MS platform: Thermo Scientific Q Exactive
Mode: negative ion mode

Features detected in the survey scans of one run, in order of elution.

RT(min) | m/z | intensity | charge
2.92 | 137.991 | 3.3e4 | -
2.93 | 143.021 | 2.3e5 | -
2.93 | 253.031 | 8.6e4 | -
2.93 | 159.939 | 4.3e4 | -
2.93 | 96.009 | 3.2e4 | -
2.93 | 98.949 | 3.2e4 | -
2.93 | 249.049 | 3.1e4 | -
2.94 | 151.026 | 1.7e5 | -
2.94 | 88.040 | 1.6e5 | -
2.94 | 143.991 | 1.1e5 | -
2.94 | 245.103 | 1.1e5 | -
2.94 | 102.020 | 6.8e4 | -
2.94 | 181.009 | 6.7e4 | -
2.94 | 204.971 | 6.2e4 | -
2.94 | 222.030 | 5.6e4 | -
2.94 | 216.088 | 5.0e4 | -
2.94 | 437.214 | 4.8e4 | -
2.94 | 328.078 | 4.8e4 | -
2.94 | 286.974 | 3.1e4 | -
2.95 | 246.075 | 2.6e5 | 1
2.95 | 171.103 | 2.5e5 | -
2.95 | 175.025 | 1.8e5 | -
2.95 | 199.098 | 1.6e5 | -
2.95 | 243.103 | 8.2e4 | -
2.95 | 158.061 | 5.1e4 | -
2.95 | 191.092 | 3.5e4 | -
2.95 | 141.030 | 3.4e4 | -
2.95 | 72.009 | 3.4e4 | -
2.95 | 91.030 | 3.2e4 | -
2.96 | 162.056 | 1.1e5 | -
2.96 | 234.976 | 9.3e4 | -
2.96 | 116.051 | 9.3e4 | -
2.96 | 185.118 | 8.5e4 | -
2.96 | 177.077 | 8.2e4 | -
2.96 | 285.086 | 7.9e4 | -
2.96 | 182.922 | 6.5e4 | -
2.96 | 283.972 | 3.8e4 | -
2.96 | 118.066 | 3.3e4 | -
2.97 | 157.087 | 2.3e5 | -
2.97 | 185.082 | 2.1e5 | -
2.97 | 295.050 | 7.0e4 | -
2.97 | 322.077 | 4.8e4 | -
2.97 | 165.069 | 3.7e4 | -
2.97 | 123.946 | 3.6e4 | -
2.97 | 216.041 | 3.4e4 | -
2.97 | 124.905 | 3.2e4 | -
2.97 | 156.067 | 3.1e4 | -
2.98 | 144.045 | 9.6e4 | -
2.98 | 84.009 | 3.7e4 | -
2.98 | 341.076 | 3.5e4 | -
2.99 | 165.056 | 6.0e4 | -
2.99 | 133.051 | 5.9e4 | -
2.99 | 182.922 | 4.4e4 | -
2.99 | 151.051 | 4.0e4 | -
2.99 | 236.971 | 3.9e4 | -
2.99 | 157.077 | 3.2e4 | -
3.00 | 254.015 | 1.8e5 | -
3.00 | 143.916 | 8.9e4 | -
3.00 | 123.989 | 4.6e4 | -
3.00 | 80.917 | 3.7e4 | -
3.00 | 123.858 | 3.5e4 | -
3.01 | 139.015 | 3.3e4 | -
3.02 | 208.985 | 3.4e5 | -
3.02 | 114.936 | 2.1e5 | -
3.02 | 322.069 | 1.2e5 | -
3.02 | 83.049 | 7.3e4 | -
3.02 | 161.065 | 5.8e4 | -
3.02 | 84.022 | 3.9e4 | -
3.03 | 105.955 | 4.2e4 | -
3.04 | 137.036 | 9.2e4 | -
3.04 | 288.013 | 3.3e4 | -
3.05 | 124.052 | 2.3e5 | -
3.05 | 74.024 | 1.1e5 | -
3.05 | 112.041 | 1.1e5 | -
3.05 | 215.104 | 6.8e4 | -
3.05 | 145.087 | 5.6e4 | -
3.05 | 144.067 | 5.6e4 | -
3.05 | 113.989 | 3.6e4 | -
3.05 | 418.000 | 3.2e4 | -
3.05 | 227.092 | 3.1e4 | -
3.06 | 384.088 | 1.8e5 | -
3.06 | 144.992 | 4.9e4 | -
3.06 | 229.144 | 3.6e4 | -
3.06 | 531.084 | 3.5e4 | -
3.06 | 201.088 | 3.4e4 | -
3.06 | 153.031 | 3.4e4 | -
3.07 | 123.964 | 2.1e5 | -
3.07 | 99.926 | 1.1e5 | -
3.07 | 121.072 | 4.9e4 | -
3.07 | 180.981 | 4.1e4 | -
3.08 | 116.035 | 2.9e5 | -
3.08 | 319.094 | 1.4e5 | -
3.08 | 93.035 | 9.2e4 | -
3.08 | 181.029 | 7.2e4 | -
3.08 | 125.061 | 5.7e4 | -
3.08 | 215.129 | 3.9e4 | -
3.08 | 163.061 | 3.2e4 | -
3.09 | 360.071 | 1.3e5 | -
3.09 | 184.958 | 1.3e5 | -
3.09 | 127.077 | 1.3e5 | -
3.09 | 259.073 | 1.3e5 | -
3.09 | 181.014 | 1.2e5 | -
3.09 | 238.091 | 9.1e4 | -
3.09 | 145.062 | 7.6e4 | -
3.09 | 299.092 | 7.5e4 | -
3.09 | 229.072 | 5.4e4 | -
3.09 | 158.020 | 5.2e4 | -
3.09 | 215.067 | 5.2e4 | -
3.09 | 177.040 | 5.0e4 | -
3.09 | 196.073 | 4.6e4 | -
3.09 | 425.171 | 4.6e4 | -
3.09 | 157.014 | 4.5e4 | -
3.09 | 185.045 | 4.4e4 | -
3.09 | 273.000 | 4.1e4 | -
3.09 | 497.172 | 3.7e4 | -
3.09 | 170.046 | 3.5e4 | -
3.10 | 337.044 | 3.6e5 | 1
3.10 | 71.013 | 3.2e5 | -
3.10 | 171.066 | 2.8e5 | -
3.10 | 99.006 | 2.7e5 | -
3.10 | 278.070 | 2.2e5 | -
3.10 | 219.087 | 2.2e5 | -
3.10 | 157.051 | 1.9e5 | -
3.10 | 350.109 | 1.6e5 | -
3.10 | 349.081 | 1.6e5 | -
3.10 | 231.087 | 1.5e5 | -
3.10 | 144.030 | 1.4e5 | -
3.10 | 203.092 | 1.2e5 | -
3.10 | 191.020 | 1.2e5 | -
3.10 | 143.035 | 1.0e5 | -
3.10 | 250.068 | 9.9e4 | -
3.10 | 173.093 | 8.7e4 | -
3.10 | 179.056 | 8.7e4 | -
3.10 | 200.020 | 8.7e4 | -
3.10 | 238.088 | 8.2e4 | -
3.10 | 199.038 | 8.1e4 | -
3.10 | 475.190 | 7.3e4 | -
3.10 | 279.094 | 6.9e4 | -
3.10 | 276.055 | 6.4e4 | -
3.10 | 249.098 | 6.3e4 | -
3.10 | 250.039 | 6.0e4 | -
3.10 | 231.124 | 5.4e4 | -
3.10 | 257.103 | 4.8e4 | -
3.10 | 239.023 | 4.6e4 | -
3.10 | 206.049 | 4.5e4 | -
3.10 | 132.030 | 4.1e4 | -
3.10 | 207.030 | 4.1e4 | -
3.10 | 139.051 | 3.9e4 | -
3.10 | 127.051 | 3.8e4 | -
3.10 | 319.140 | 3.7e4 | -
3.10 | 294.094 | 3.3e4 | -
3.10 | 155.046 | 3.2e4 | -
3.11 | 249.022 | 3.6e5 | -
3.11 | 252.055 | 3.3e5 | -
3.11 | 187.061 | 3.3e5 | -
3.11 | 125.007 | 2.9e5 | -
3.11 | 238.039 | 2.7e5 | -
3.11 | 105.019 | 1.9e5 | -
3.11 | 173.057 | 1.2e5 | -
3.11 | 221.067 | 1.2e5 | -
3.11 | 263.113 | 9.1e4 | -
3.11 | 217.072 | 9.1e4 | -
3.11 | 201.113 | 8.8e4 | -
3.11 | 149.045 | 8.6e4 | -
3.11 | 213.077 | 7.9e4 | -
3.11 | 527.133 | 7.8e4 | -
3.11 | 199.061 | 7.3e4 | -
3.11 | 231.081 | 5.8e4 | -
3.11 | 81.953 | 5.8e4 | -
3.11 | 168.981 | 5.7e4 | -
3.11 | 217.035 | 3.5e4 | -
3.11 | 266.082 | 3.3e4 | -
3.11 | 155.035 | 3.2e4 | -
3.11 | 140.072 | 3.1e4 | -
3.12 | 130.040 | 2.6e5 | -
3.12 | 201.077 | 2.2e5 | -
3.12 | 154.966 | 1.5e5 | -
3.12 | 106.981 | 1.4e5 | -
3.12 | 150.023 | 1.3e5 | -
3.12 | 125.004 | 1.3e5 | -
3.12 | 201.040 | 1.1e5 | -
3.12 | 215.056 | 8.9e4 | -
3.12 | 114.020 | 7.9e4 | -
3.12 | 227.937 | 7.5e4 | -
3.12 | 207.956 | 6.3e4 | -
3.12 | 210.008 | 6.2e4 | -
3.12 | 133.014 | 5.7e4 | -
3.12 | 247.119 | 4.6e4 | -
3.12 | 200.986 | 4.4e4 | -
3.12 | 273.098 | 4.2e4 | -
3.12 | 230.103 | 4.0e4 | -
3.12 | 126.020 | 3.9e4 | -
3.12 | 156.030 | 3.9e4 | -
3.12 | 259.082 | 3.8e4 | -
3.12 | 122.976 | 3.4e5 | -
3.12 | 265.083 | 2.2e5 | -
3.12 | 96.960 | 2.2e5 | -
3.12 | 217.108 | 1.0e5 | -
3.12 | 80.965 | 8.2e4 | -
3.12 | 166.018 | 7.9e4 | -
3.12 | 235.082 | 6.3e4 | -
3.12 | 108.046 | 6.2e4 | -
3.12 | 182.009 | 5.9e4 | -
3.12 | 229.108 | 5.8e4 | -
3.12 | 349.038 | 5.5e4 | -
3.12 | 111.947 | 4.1e4 | -
3.12 | 182.046 | 4.0e4 | -
3.12 | 333.043 | 3.9e4 | -
3.12 | 113.989 | 3.5e4 | -
3.12 | 141.092 | 3.2e4 | -
3.13 | 122.033 | 2.8e5 | -
3.13 | 124.991 | 1.0e5 | -
3.13 | 191.056 | 7.5e4 | -
3.13 | 182.997 | 7.5e4 | -
3.13 | 261.098 | 6.0e4 | -
3.13 | 194.997 | 5.9e4 | -
3.13 | 152.035 | 5.2e4 | -
3.13 | 125.097 | 5.1e4 | -
3.13 | 233.066 | 3.9e4 | -
3.13 | 209.012 | 3.6e4 | -
3.13 | 161.009 | 3.4e4 | -
3.14 | 158.009 | 2.0e5 | -
3.14 | 147.030 | 8.7e4 | -
3.14 | 246.005 | 7.7e4 | -
3.14 | 228.088 | 5.3e4 | -
3.14 | 247.082 | 5.1e4 | -
3.14 | 225.023 | 4.0e4 | -
3.14 | 125.036 | 3.4e4 | -
3.14 | 197.082 | 3.2e4 | -
3.15 | 136.892 | 2.0e5 | -
3.15 | 96.045 | 1.2e5 | -
3.15 | 203.056 | 1.0e5 | -
3.15 | 116.007 | 1.0e5 | -
3.15 | 135.895 | 7.4e4 | -
3.15 | 220.028 | 6.3e4 | -
3.15 | 100.040 | 4.7e4 | -
3.15 | 371.020 | 4.7e4 | -
3.15 | 187.107 | 3.5e4 | -
3.15 | 146.054 | 3.5e4 | -
3.15 | 269.139 | 3.4e4 | -
3.16 | 184.025 | 1.1e5 | -
3.16 | 83.001 | 6.7e4 | -
3.16 | 95.980 | 5.0e4 | -
3.16 | 137.987 | 4.7e4 | -
3.16 | 243.087 | 3.5e4 | -
3.16 | 193.108 | 3.3e4 | -
3.17 | 140.035 | 1.8e5 | -
3.17 | 268.050 | 4.9e4 | -
3.17 | 402.359 | 4.7e4 | -
3.17 | 76.970 | 4.2e4 | -
3.17 | 164.000 | 3.6e4 | -
3.17 | 84.022 | 3.4e4 | -
3.18 | 175.061 | 2.9e5 | -
3.18 | 101.061 | 1.9e5 | -
3.18 | 140.964 | 1.0e5 | -
3.18 | 94.030 | 8.6e4 | -
3.18 | 292.011 | 5.1e4 | -
3.18 | 149.061 | 4.8e4 | -
3.18 | 121.072 | 4.1e4 | -
3.18 | 101.057 | 3.9e4 | -
3.19 | 254.034 | 1.5e5 | -
3.19 | 138.971 | 1.1e5 | -
3.19 | 166.996 | 7.6e4 | -
3.19 | 86.025 | 7.1e4 | -
3.19 | 260.122 | 3.1e4 | -
3.20 | 202.072 | 1.1e5 | -
3.20 | 229.992 | 5.4e4 | -
3.20 | 223.028 | 3.9e4 | -
3.22 | 312.172 | 8.7e4 | -
3.22 | 118.023 | 4.7e4 | -
3.22 | 460.330 | 3.2e4 | -
3.23 | 297.243 | 7.0e4 | -
3.24 | 246.046 | 3.2e4 | -
3.25 | 297.153 | 2.1e5 | 1
3.25 | 173.045 | 2.0e5 | -
3.25 | 156.001 | 1.3e5 | -
3.25 | 236.096 | 3.7e4 | -
3.26 | 325.184 | 3.5e5 | 1
3.26 | 143.108 | 2.4e5 | -
3.26 | 339.200 | 6.4e4 | -
3.26 | 196.011 | 4.4e4 | -
3.26 | 120.017 | 3.5e4 | -
3.27 | 348.087 | 1.9e5 | 1
3.27 | 87.045 | 1.8e5 | -
3.27 | 131.071 | 1.7e5 | -
3.27 | 269.212 | 6.0e4 | -
3.27 | 183.963 | 3.5e4 | -
3.27 | 248.973 | 3.2e4 | -
3.27 | 283.164 | 3.1e4 | -
3.28 | 132.094 | 8.7e4 | -
3.28 | 119.947 | 5.2e4 | -
3.28 | 115.921 | 3.1e4 | -
3.29 | 106.041 | 1.3e5 | -
3.29 | 227.202 | 9.2e4 | -
3.29 | 156.998 | 9.0e4 | -
3.29 | 301.217 | 7.3e4 | -
3.29 | 176.984 | 3.4e4 | -
3.29 | 188.046 | 3.3e4 | -
3.30 | 171.139 | 1.9e5 | -
3.30 | 129.092 | 1.1e5 | -
3.30 | 250.145 | 4.4e4 | -
3.30 | 157.006 | 4.2e4 | -
3.31 | 155.108 | 3.8e4 | -
3.31 | 391.197 | 3.4e4 | -
3.31 | 269.248 | 3.2e4 | -
3.32 | 284.267 | 1.5e5 | -
3.32 | 241.217 | 4.9e4 | -
3.32 | 242.078 | 4.1e4 | -
3.32 | 200.174 | 3.9e4 | -
3.33 | 226.075 | 8.9e4 | -
3.33 | 83.049 | 6.1e4 | -
3.33 | 121.072 | 4.1e4 | -
3.33 | 194.906 | 4.0e4 | -
3.34 | 126.056 | 1.9e5 | -
3.34 | 130.039 | 1.9e5 | -
3.34 | 105.046 | 4.1e4 | -
3.37 | 199.170 | 2.5e5 | -
3.37 | 114.936 | 2.0e5 | -
3.37 | 213.186 | 4.3e4 | -
3.38 | 265.075 | 1.5e5 | -
3.38 | 430.390 | 8.1e4 | -
3.38 | 299.202 | 6.9e4 | -
3.38 | 362.106 | 4.1e4 | -
3.38 | 295.050 | 3.1e4 | -
3.39 | 141.071 | 1.5e5 | -
3.41 | 130.039 | 8.0e4 | -
3.42 | 181.966 | 9.3e4 | -
3.42 | 206.942 | 5.9e4 | -
3.42 | 158.127 | 3.8e4 | -
3.43 | 131.043 | 3.2e4 | -
3.44 | 112.052 | 3.3e4 | -
3.45 | 157.123 | 3.4e5 | -
3.45 | 82.030 | 1.4e5 | -
3.45 | 205.160 | 6.5e4 | -
3.45 | 136.991 | 6.0e4 | -
3.46 | 141.071 | 1.6e5 | -
3.46 | 191.108 | 3.4e4 | -
3.48 | 271.228 | 4.6e4 | -
3.49 | 319.094 | 6.2e4 | -
3.49 | 142.998 | 5.6e4 | -
3.50 | 183.992 | 3.4e4 | -
3.51 | 281.248 | 8.8e4 | 1
3.51 | 181.135 | 6.9e4 | -
3.52 | 256.236 | 2.4e5 | -
3.53 | 130.135 | 3.5e5 | -
3.53 | 120.988 | 3.5e4 | -
3.54 | 183.066 | 6.8e4 | -
3.54 | 140.994 | 4.5e4 | -
3.54 | 277.084 | 3.2e4 | -
3.54 | 163.024 | 3.1e4 | -
3.55 | 241.156 | 3.7e4 | -
3.57 | 79.957 | 2.3e5 | -
3.58 | 211.134 | 5.5e4 | -
3.58 | 142.925 | 4.0e4 | -
3.58 | 78.919 | 3.2e4 | -
3.59 | 115.077 | 2.4e5 | -
3.59 | 83.001 | 6.1e4 | -
3.60 | 140.964 | 1.8e5 | -
3.60 | 123.963 | 1.6e5 | -
3.60 | 80.917 | 4.0e4 | -
3.61 | 230.047 | 6.5e4 | -
3.62 | 79.957 | 2.6e5 | -
3.62 | 146.046 | 3.4e4 | -
3.63 | 253.217 | 3.3e4 | -
3.64 | 185.155 | 6.2e4 | -
3.65 | 164.058 | 1.0e5 | -
3.67 | 130.135 | 3.0e5 | -
3.68 | 141.070 | 1.8e5 | -
3.68 | 130.040 | 8.6e4 | -
3.69 | 204.971 | 3.1e4 | -
3.72 | 243.010 | 1.4e5 | -
3.74 | 165.034 | 1.9e5 | -
3.75 | 269.964 | 3.4e4 | -
3.76 | 83.001 | 6.2e4 | -
3.76 | 164.000 | 4.2e4 | -
3.76 | 72.009 | 3.5e4 | -
3.77 | 83.050 | 4.2e4 | -
3.83 | 286.978 | 3.9e4 | -
3.83 | 118.030 | 3.4e4 | -
3.85 | 418.001 | 1.1e5 | -
3.85 | 499.051 | 7.6e4 | -
3.86 | 521.033 | 8.1e4 | -
3.86 | 341.979 | 4.8e4 | -
3.86 | 564.997 | 4.8e4 | -
3.86 | 208.025 | 4.7e4 | -
3.86 | 204.942 | 3.6e4 | -
3.86 | 91.030 | 3.2e4 | -
3.87 | 150.023 | 2.2e5 | -
3.87 | 543.015 | 6.9e4 | -
3.87 | 111.947 | 5.9e4 | -
3.87 | 151.061 | 5.1e4 | -
3.87 | 646.048 | 3.6e4 | -
3.87 | 419.957 | 3.4e4 | -
3.87 | 179.989 | 3.2e4 | -
3.87 | 125.958 | 3.2e4 | -
3.88 | 103.004 | 2.2e5 | -
3.88 | 396.018 | 3.5e4 | -
3.89 | 125.004 | 1.9e5 | -
3.89 | 114.936 | 1.7e5 | -
3.89 | 187.003 | 4.6e4 | -
